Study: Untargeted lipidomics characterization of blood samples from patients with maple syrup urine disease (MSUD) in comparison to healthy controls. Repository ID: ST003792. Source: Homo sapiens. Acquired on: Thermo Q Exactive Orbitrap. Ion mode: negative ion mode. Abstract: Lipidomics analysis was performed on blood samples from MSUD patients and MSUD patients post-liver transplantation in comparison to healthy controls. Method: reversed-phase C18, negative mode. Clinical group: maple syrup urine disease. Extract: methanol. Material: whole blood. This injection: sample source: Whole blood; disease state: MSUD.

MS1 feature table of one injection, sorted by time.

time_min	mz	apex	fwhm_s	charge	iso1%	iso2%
2.35	901.5282	3.3e4	7	-	-	-
2.35	641.4272	3.0e4	4	-	-	-
2.35	888.4877	2.2e4	5	-	-	-
2.35	616.3616	2.1e4	4	-	-	-
2.35	491.3377	1.9e4	2	-	-	-
2.35	664.4201	1.8e4	3	-	-	-
2.35	407.1877	1.4e4	4	-	-	-
2.35	720.4468	1.3e4	2	-	-	-
2.37	594.3417	4.6e4	2	-	-	-
2.37	918.5342	3.8e4	8	1	36	-
2.37	519.4060	2.8e4	7	-	-	-
2.37	921.5538	1.7e4	4	-	-	-
2.37	365.2660	1.6e4	2	-	-	-
2.37	361.2782	1.3e4	4	-	-	-
2.38	716.4146	3.7e4	3	-	-	-
2.38	1103.5966	3.0e4	3	-	-	-
2.38	965.5224	2.2e4	8	-	-	-
2.38	551.1979	1.2e4	7	-	-	-
2.38	285.1345	1.2e4	4	-	-	-
2.38	375.2758	2.7e4	4	-	-	-
2.38	554.3829	2.5e4	3	-	-	-
2.38	592.3980	2.5e4	2	-	-	-
2.38	628.3616	1.7e4	2	-	-	-
2.39	562.3514	1.4e5	3	-	-	-
2.39	485.3483	1.3e5	5	1	42	-
2.39	413.2911	8.2e4	22	-	-	-
2.39	309.2799	8.1e4	2	-	-	-
2.39	330.2914	2.9e4	7	-	-	-
2.39	826.4879	2.5e4	9	-	-	-
2.39	468.2885	2.4e4	14	-	-	-
2.39	287.9941	2.4e4	20	-	-	-
2.39	905.5593	2.3e4	2	-	-	-
2.39	327.2904	2.3e4	2	-	-	-
2.39	229.1442	2.1e4	30	-	-	-
2.39	213.1127	1.8e4	9	-	-	-
2.40	739.5008	1.1e5	4	-	-	-
2.40	558.3326	9.9e4	3	-	-	-
2.40	900.5245	6.7e4	14	-	-	-
2.41	431.1945	1.5e5	3	-	-	-
2.41	306.1345	9.6e4	4	-	-	-
2.41	488.3144	9.2e4	3	-	-	-
2.41	621.4028	7.7e4	4	-	-	-
2.41	159.9380	7.4e4	4	-	-	-
2.41	173.0807	6.7e4	4	-	-	-
2.41	187.0967	6.4e4	9	-	-	-
2.41	358.2961	6.3e4	2	-	-	-
2.41	227.1284	5.5e4	13	-	-	-
2.41	219.0866	5.5e4	4	-	-	-
2.41	846.5140	5.4e4	7	-	-	-
2.41	425.1854	5.2e4	13	-	-	-
2.41	367.3210	4.0e4	5	-	-	-
2.41	129.0907	2.5e4	30	-	-	-
2.42	351.2206	1.8e5	3	-	-	-
2.42	435.3147	1.7e5	4	-	-	-
2.42	266.9310	1.4e5	3	-	-	-
2.42	413.2220	1.4e5	3	-	-	-
2.42	301.2385	1.4e5	3	-	-	-
2.42	870.4022	1.4e5	3	-	-	-
2.42	158.9379	1.3e5	34	-	-	-
2.42	615.4584	1.3e5	3	-	-	-
2.42	419.2389	1.2e5	3	-	-	-
2.42	305.0233	1.2e5	6	-	-	-
2.42	417.3401	1.1e5	3	1	27	-
2.42	223.0197	8.5e4	4	-	-	-
2.42	411.3477	6.4e4	3	-	-	-
2.42	729.6266	6.1e4	2	-	-	-
2.42	367.2467	5.9e4	4	-	-	-
2.42	632.3928	5.9e4	5	-	-	-
2.42	339.1824	5.0e4	7	-	-	-
2.42	241.1082	4.9e4	7	-	-	-
2.42	187.0603	4.7e4	5	-	-	-
2.42	131.0700	4.6e4	4	-	-	-
2.42	169.0860	4.1e4	71	-	-	-
2.42	135.0439	3.8e4	141	-	-	-
2.42	199.0968	3.8e4	13	-	-	-
2.42	165.0182	3.3e4	4	-	-	-
2.42	134.0458	2.1e4	4	-	-	-
2.42	136.0754	2.1e4	20	-	-	-
2.42	139.0751	2.0e4	6	-	-	-
2.43	432.1927	1.2e5	3	-	-	-
2.43	1003.6730	8.2e4	4	-	-	-
2.43	949.5286	7.9e4	5	-	-	-
2.43	679.3708	6.0e4	5	-	-	-
2.43	680.4149	5.5e4	4	-	-	-
2.43	259.1184	5.2e4	8	-	-	-
2.43	730.4298	4.5e4	4	-	-	-
2.43	239.1286	4.2e4	5	-	-	-
2.43	157.0495	3.2e4	5	-	-	-
2.43	155.1065	2.0e4	5	-	-	-
2.44	591.4633	4.8e4	14	-	-	-
2.44	169.1222	2.8e4	6	-	-	-
2.45	866.5760	1.4e5	3	-	-	-
2.45	902.5395	1.4e5	7	1	44	-
2.45	578.3468	1.2e5	5	-	-	-
2.45	904.5553	1.1e5	6	1	60	-
2.45	562.3129	7.6e4	2	-	-	-
2.45	844.4977	5.3e4	5	-	-	-
2.45	590.3820	5.0e4	3	-	-	-
2.45	477.3580	3.4e4	6	-	-	-
2.45	482.2544	2.8e4	12	-	-	-
2.45	221.1211	2.4e4	8	-	-	-
2.46	669.4586	1.1e5	3	1	45	-
2.46	384.3122	6.6e4	3	-	-	-
2.46	231.0870	4.6e4	36	-	-	-
2.46	800.4723	3.5e4	7	-	-	-
2.46	847.5170	2.7e4	5	-	-	-
2.46	315.1813	2.5e4	12	-	-	-
2.47	506.3251	1.8e5	4	-	-	-
2.47	864.5601	1.3e5	5	1	57	-
2.47	425.3637	9.5e4	4	-	-	-
2.47	882.5136	6.1e4	10	-	-	-
2.47	469.0292	5.6e4	8	-	-	-
2.47	898.5085	3.1e4	5	-	-	-
2.47	567.4629	2.8e4	5	-	-	-
2.47	277.1842	2.7e4	12	-	-	-
2.47	235.9787	2.5e4	12	-	-	-
2.47	144.0442	2.4e4	30	-	-	-
2.49	537.4887	1.7e5	3	1	42	-
2.49	282.2357	1.4e5	3	-	-	-
2.49	379.2254	1.3e5	3	-	-	-
2.49	461.3306	8.2e4	3	-	-	-
2.49	559.4710	6.6e4	3	-	-	-
2.49	896.4177	5.1e4	3	-	-	-
2.49	920.5508	4.9e4	10	-	-	-
2.49	826.4877	4.0e4	10	-	-	-
2.49	248.0801	3.7e4	9	-	-	-
2.49	257.1391	3.7e4	7	-	-	-
2.49	854.5187	3.3e4	11	-	-	-
2.49	872.4924	3.1e4	4	-	-	-
2.49	273.1346	2.8e4	8	-	-	-
2.49	311.2226	2.2e4	10	-	-	-
2.49	298.2471	2.1e4	12	-	-	-
2.49	225.1298	2.1e4	4	-	-	-
2.49	313.1747	2.0e4	12	-	-	-
2.50	349.2357	1.3e5	3	-	-	-
2.50	171.1380	1.3e5	14	-	-	-
2.50	423.2606	1.1e5	3	-	-	-
2.50	327.2541	9.3e4	4	-	-	-
2.50	203.7734	8.6e4	3	-	-	-
2.50	587.4532	7.5e4	3	-	-	-
2.50	445.2545	7.5e4	3	-	-	-
2.50	377.2366	6.9e4	3	-	-	-
2.50	439.2377	5.5e4	3	-	-	-
2.50	493.3895	4.4e4	4	-	-	-
2.50	341.2056	3.7e4	5	-	-	-
2.50	810.5296	3.7e4	13	-	-	-
2.50	848.5275	2.5e4	8	-	-	-
2.50	593.1231	2.4e4	5	-	-	-
2.50	134.0458	2.2e4	13	-	-	-
2.50	475.3219	2.1e4	5	-	-	-
2.50	153.1022	1.7e4	5	-	-	-
2.51	566.3827	7.2e4	3	-	-	-
2.51	885.5328	6.9e4	9	-	-	-
2.51	449.3635	6.3e4	7	-	-	-
2.51	933.5348	5.7e4	7	1	57	-
2.51	550.2828	5.3e4	2	-	-	-
2.51	622.3725	4.0e4	3	-	-	-
2.51	804.5016	3.9e4	9	-	-	-
2.51	443.3858	3.9e4	3	-	-	-
2.51	375.2752	2.5e4	5	-	-	-
2.51	494.3605	2.4e4	3	-	-	-
2.51	461.3633	1.8e4	4	-	-	-
2.52	703.4562	1.3e5	4	1	36	-
2.52	596.3939	9.5e4	3	1	31	-
2.52	339.2330	8.8e4	3	-	-	-
2.52	313.0784	8.7e4	5	-	-	-
2.52	606.3780	8.0e4	3	-	-	-
2.52	547.3072	8.0e4	3	-	-	-
2.52	607.3837	7.0e4	3	-	-	-
2.52	594.3777	6.4e4	2	-	-	-
2.52	224.0272	5.5e4	4	-	-	-
2.52	580.3619	3.3e4	5	-	-	-
2.52	166.0863	2.7e4	30	-	-	-
2.52	138.0183	1.8e4	11	-	-	-
2.52	429.2855	1.5e4	4	-	-	-
2.53	828.5035	1.3e5	13	1	52	-
2.53	802.4877	9.7e4	10	-	-	-
2.53	846.5501	7.5e4	5	-	-	-
2.53	257.1757	7.2e4	42	-	-	-
2.53	225.0247	3.3e4	3	-	-	-
2.53	411.3479	3.1e4	4	-	-	-
2.53	240.0585	3.0e4	3	-	-	-
2.53	513.3795	2.4e4	7	-	-	-
2.53	935.5466	2.2e4	5	-	-	-
2.53	164.0706	2.0e4	12	-	-	-
2.53	931.5204	2.0e4	5	-	-	-
2.53	570.1748	1.7e4	7	-	-	-
2.53	544.3409	1.7e4	2	-	-	-
2.53	187.0090	1.7e4	12	-	-	-
2.53	230.1393	1.4e4	4	-	-	-
2.54	562.3513	1.6e5	3	1	41	9
2.54	856.4978	9.8e4	6	1	52	-
2.54	573.4526	8.3e4	7	1	49	-
2.54	706.8819	7.6e4	2	2	90	-
2.54	250.1447	7.3e4	3	-	-	-
2.54	594.4146	4.7e4	2	-	-	-
2.54	301.1296	1.7e4	4	-	-	-
2.54	884.5293	1.0e5	10	-	-	-
2.54	546.3178	7.7e4	2	-	-	-
2.54	353.3061	1.6e4	2	-	-	-
